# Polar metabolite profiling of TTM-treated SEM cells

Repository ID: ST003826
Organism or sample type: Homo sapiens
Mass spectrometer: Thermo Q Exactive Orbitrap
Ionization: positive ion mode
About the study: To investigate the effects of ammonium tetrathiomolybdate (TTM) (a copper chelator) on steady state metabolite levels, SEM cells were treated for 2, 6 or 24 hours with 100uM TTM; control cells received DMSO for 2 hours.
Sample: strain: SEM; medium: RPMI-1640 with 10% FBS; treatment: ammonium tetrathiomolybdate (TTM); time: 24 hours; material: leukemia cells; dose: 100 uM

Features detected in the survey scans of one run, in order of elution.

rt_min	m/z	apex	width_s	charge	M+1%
10.05	625.117	1.5e5	12	-	-
10.05	103.039	1.5e5	21	-	-
10.05	207.098	1.4e5	13	-	-
10.05	112.095	1.3e5	14	-	-
10.05	97.992	1.2e5	13	-	-
10.05	128.144	1.1e5	8	-	-
10.07	166.081	4.2e5	25	-	-
10.07	279.131	3.6e5	14	-	-
10.07	361.104	2.4e5	9	-	-
10.07	269.049	1.7e5	22	-	-
10.07	129.103	1.5e5	31	-	-
10.07	321.130	1.5e5	38	-	-
10.07	284.033	1.2e5	14	-	-
10.08	188.053	2.7e5	12	-	-
10.08	377.160	2.4e5	12	-	-
10.08	252.138	1.3e5	13	-	-
10.08	210.036	1.3e5	14	-	-
10.10	394.136	5.7e5	29	-	-
10.10	196.082	5.1e5	24	-	-
10.10	340.065	2.7e5	14	-	-
10.10	244.049	2.5e5	14	-	-
10.10	428.142	2.1e5	86	-	-
10.10	122.072	1.9e5	29	-	-
10.10	179.036	1.6e5	34	-	-
10.10	406.136	1.1e5	20	-	-
10.10	490.120	1.0e5	6	-	-
10.10	357.082	9.9e4	10	-	-
10.12	536.167	1.2e5	27	-	-
10.12	291.119	1.2e5	12	-	-
10.14	265.112	5.1e5	25	-	-
10.16	215.056	3.5e5	15	-	-
10.16	252.049	1.3e5	12	-	-
10.16	173.056	1.3e5	14	-	-
10.16	416.003	1.2e5	14	-	-
10.16	464.141	1.2e5	81	-	-
10.16	123.092	1.1e5	13	-	-
10.18	233.066	5.8e5	15	-	-
10.18	231.098	3.3e5	16	-	-
10.18	167.034	1.6e5	14	-	-
10.18	356.131	1.3e5	16	-	-
10.18	187.072	1.2e5	13	-	-
10.18	384.093	1.1e5	7	-	-
10.18	276.120	1.1e5	12	-	-
10.18	301.104	9.8e4	7	-	-
10.18	333.130	9.7e4	8	-	-
10.20	278.124	3.2e5	15	-	-
10.20	277.140	2.3e5	9	-	-
10.20	185.056	1.6e5	35	-	-
10.20	373.076	8.3e4	5	-	-
10.22	249.120	1.7e5	23	-	-
10.22	329.099	1.7e5	71	-	-
10.22	323.118	1.6e5	53	-	-
10.22	220.046	1.5e5	7	-	-
10.22	294.102	1.4e5	35	-	-
10.22	160.181	1.3e5	14	-	-
10.22	190.050	1.0e5	8	-	-
10.22	112.095	9.7e4	21	-	-
10.24	231.070	4.3e5	45	-	-
10.24	215.067	2.9e5	41	-	-
10.24	173.045	2.9e5	12	-	-
10.24	171.041	2.2e5	14	-	-
10.24	360.114	1.9e5	25	-	-
10.24	305.028	1.8e5	16	-	-
10.24	349.055	1.6e5	13	-	-
10.24	164.008	1.3e5	36	-	-
10.24	79.022	1.1e5	9	-	-
10.24	461.141	9.7e4	7	-	-
10.26	249.046	8.4e5	19	-	-
10.26	312.130	7.3e5	14	-	-
10.26	352.106	3.7e5	21	-	-
10.26	217.032	1.8e5	14	-	-
10.26	241.032	1.4e5	12	-	-
10.26	231.062	1.3e5	12	-	-
10.26	305.049	1.2e5	12	-	-
10.26	436.060	1.2e5	13	-	-
10.28	339.112	1.0e5	10	-	-
10.30	315.083	2.4e5	17	-	-
10.30	209.086	1.1e5	17	-	-
10.30	382.079	1.1e5	13	-	-
10.32	225.080	3.6e5	59	-	-
10.32	414.078	3.3e5	15	-	-
10.32	327.083	2.0e5	32	-	-
10.32	336.130	1.5e5	31	-	-
10.32	444.137	1.4e5	31	-	-
10.32	492.137	9.8e4	13	-	-
10.32	224.978	9.3e4	8	-	-
10.34	164.056	6.3e5	16	-	-
10.34	319.125	2.2e5	10	-	-
10.34	386.073	2.1e5	21	-	-
10.34	439.022	1.9e5	13	-	-
10.34	454.121	1.4e5	6	-	-
10.34	461.017	1.3e5	12	-	-
10.34	436.344	1.3e5	24	-	-
10.34	391.136	1.3e5	31	-	-
10.34	157.134	1.2e5	38	-	-
10.34	266.124	9.1e4	14	-	-
10.35	131.118	3.3e5	44	-	-
10.35	480.137	2.9e5	49	-	-
10.35	235.093	2.2e5	32	-	-
10.35	431.131	1.6e5	60	-	-
